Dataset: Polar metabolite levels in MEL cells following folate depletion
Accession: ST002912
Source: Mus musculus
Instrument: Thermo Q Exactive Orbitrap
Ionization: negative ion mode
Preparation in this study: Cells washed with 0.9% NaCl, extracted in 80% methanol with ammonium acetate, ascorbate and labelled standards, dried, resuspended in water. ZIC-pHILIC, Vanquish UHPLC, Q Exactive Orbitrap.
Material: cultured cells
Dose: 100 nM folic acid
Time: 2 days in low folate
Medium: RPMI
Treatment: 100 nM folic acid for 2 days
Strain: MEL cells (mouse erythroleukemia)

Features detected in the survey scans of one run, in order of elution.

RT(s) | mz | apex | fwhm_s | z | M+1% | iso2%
150 | 206.083 | 7.5e4 | 32 | - | - | -
150 | 261.150 | 3.5e4 | 36 | - | - | -
151 | 151.041 | 2.8e5 | 12 | - | - | -
151 | 232.925 | 1.6e5 | 10 | - | - | -
151 | 172.992 | 1.5e5 | 9 | - | - | -
151 | 138.020 | 1.1e5 | 35 | - | - | -
151 | 184.968 | 1.0e5 | 157 | - | - | -
151 | 113.061 | 7.1e4 | 45 | - | - | -
151 | 195.067 | 4.7e4 | 13 | - | - | -
151 | 179.012 | 4.3e4 | 9 | - | - | -
151 | 136.017 | 4.0e4 | 6 | - | - | -
151 | 242.149 | 3.3e4 | 13 | - | - | -
151 | 723.522 | 3.0e4 | 23 | - | - | -
153 | 149.001 | 3.7e5 | 10 | 1 | 6 | -
153 | 454.319 | 8.2e4 | 38 | - | - | -
153 | 172.098 | 6.4e4 | 38 | - | - | -
153 | 323.151 | 3.5e4 | 89 | - | - | -
153 | 245.104 | 3.5e4 | 23 | - | - | -
154 | 171.013 | 4.7e5 | 13 | 1 | 10 | -
154 | 114.937 | 3.2e5 | 9 | - | - | -
154 | 131.072 | 2.4e5 | 42 | - | - | -
154 | 134.007 | 1.5e5 | 16 | - | - | -
154 | 164.036 | 6.4e4 | 17 | - | - | -
154 | 168.031 | 3.5e4 | 15 | - | - | -
154 | 456.240 | 3.3e4 | 17 | - | - | -
154 | 200.174 | 3.1e4 | 44 | - | - | -
157 | 92.022 | 1.7e5 | 10 | - | - | -
157 | 74.991 | 1.5e5 | 12 | - | - | -
157 | 159.030 | 9.3e4 | 20 | - | - | -
157 | 202.055 | 6.7e4 | 32 | - | - | -
157 | 247.065 | 5.4e4 | 28 | - | - | -
157 | 225.150 | 3.9e4 | 140 | - | - | -
158 | 765.532 | 6.4e4 | 33 | - | - | -
158 | 93.002 | 5.9e4 | 17 | - | - | -
158 | 279.125 | 4.0e4 | 87 | - | - | -
160 | 114.937 | 2.7e5 | 6 | - | - | -
160 | 241.073 | 5.8e4 | 23 | - | - | -
160 | 275.168 | 3.2e4 | 32 | - | - | -
160 | 151.052 | 3.1e4 | 38 | - | - | -
161 | 355.066 | 6.3e4 | 16 | - | - | -
161 | 207.140 | 4.3e4 | 109 | - | - | -
161 | 149.082 | 4.2e4 | 13 | - | - | -
161 | 249.023 | 3.8e4 | 10 | - | - | -
163 | 958.525 | 5.4e4 | 32 | 2 | 73 | -
163 | 165.056 | 4.8e4 | 16 | - | - | -
164 | 83.014 | 2.8e5 | 10 | - | - | -
166 | 181.992 | 1.4e5 | 12 | - | - | -
166 | 206.014 | 5.6e4 | 20 | - | - | -
166 | 192.067 | 5.1e4 | 22 | - | - | -
166 | 128.072 | 4.2e4 | 36 | - | - | -
166 | 241.120 | 3.7e4 | 19 | - | - | -
166 | 193.088 | 3.1e4 | 79 | - | - | -
166 | 228.994 | 3.1e4 | 26 | - | - | -
167 | 371.061 | 4.9e5 | 19 | 1 | 22 | -
167 | 296.083 | 8.3e4 | 17 | - | - | -
167 | 160.044 | 8.1e4 | 25 | - | - | -
167 | 242.026 | 5.0e4 | 20 | - | - | -
167 | 285.208 | 4.8e4 | 42 | - | - | -
167 | 229.072 | 4.0e4 | 25 | - | - | -
167 | 235.135 | 3.0e4 | 28 | - | - | -
167 | 268.237 | 3.0e4 | 26 | - | - | -
169 | 232.925 | 5.6e5 | 6 | - | - | -
169 | 310.903 | 2.0e5 | 9 | - | - | -
169 | 289.094 | 1.9e5 | 17 | 1 | 15 | -
169 | 220.066 | 1.4e5 | 31 | - | - | -
169 | 194.941 | 1.2e5 | 6 | - | - | -
169 | 154.948 | 1.2e5 | 6 | - | - | -
169 | 267.048 | 1.1e5 | 20 | - | - | -
169 | 173.958 | 1.1e5 | 6 | - | - | -
169 | 102.020 | 1.0e5 | 15 | - | - | -
169 | 132.057 | 1.0e5 | 10 | - | - | -
169 | 227.141 | 1.0e5 | 57 | - | - | -
169 | 148.052 | 5.2e4 | 17 | - | - | -
169 | 234.107 | 3.8e4 | 29 | - | - | -
169 | 130.041 | 3.4e4 | 13 | - | - | -
169 | 237.150 | 3.2e4 | 12 | - | - | -
169 | 285.058 | 3.0e4 | 13 | - | - | -
170 | 72.009 | 9.7e4 | 10 | - | - | -
170 | 174.041 | 4.6e4 | 13 | - | - | -
170 | 303.201 | 3.4e4 | 106 | - | - | -
170 | 339.328 | 3.0e4 | 29 | - | - | -
171 | 171.067 | 2.4e5 | 61 | - | - | -
171 | 293.152 | 3.5e4 | 38 | - | - | -
171 | 154.015 | 3.2e4 | 31 | - | - | -
171 | 215.141 | 3.0e4 | 10 | - | - | -
173 | 240.029 | 1.5e5 | 17 | - | - | -
173 | 211.062 | 5.3e4 | 20 | - | - | -
173 | 487.651 | 3.3e4 | 12 | - | - | -
173 | 97.041 | 3.1e4 | 38 | - | - | -
174 | 112.004 | 3.6e4 | 42 | - | - | -
176 | 233.104 | 2.9e5 | 39 | - | - | -
176 | 141.020 | 5.1e4 | 16 | - | - | -
176 | 181.088 | 3.6e4 | 79 | - | - | -
176 | 241.182 | 3.3e4 | 38 | - | - | -
177 | 273.092 | 1.5e5 | 39 | - | - | -
177 | 188.987 | 1.1e5 | 12 | - | - | -
177 | 237.077 | 7.7e4 | 199 | - | - | -
177 | 128.018 | 6.4e4 | 15 | - | - | -
177 | 356.173 | 4.4e4 | 106 | - | - | -
177 | 186.042 | 3.5e4 | 12 | - | - | -
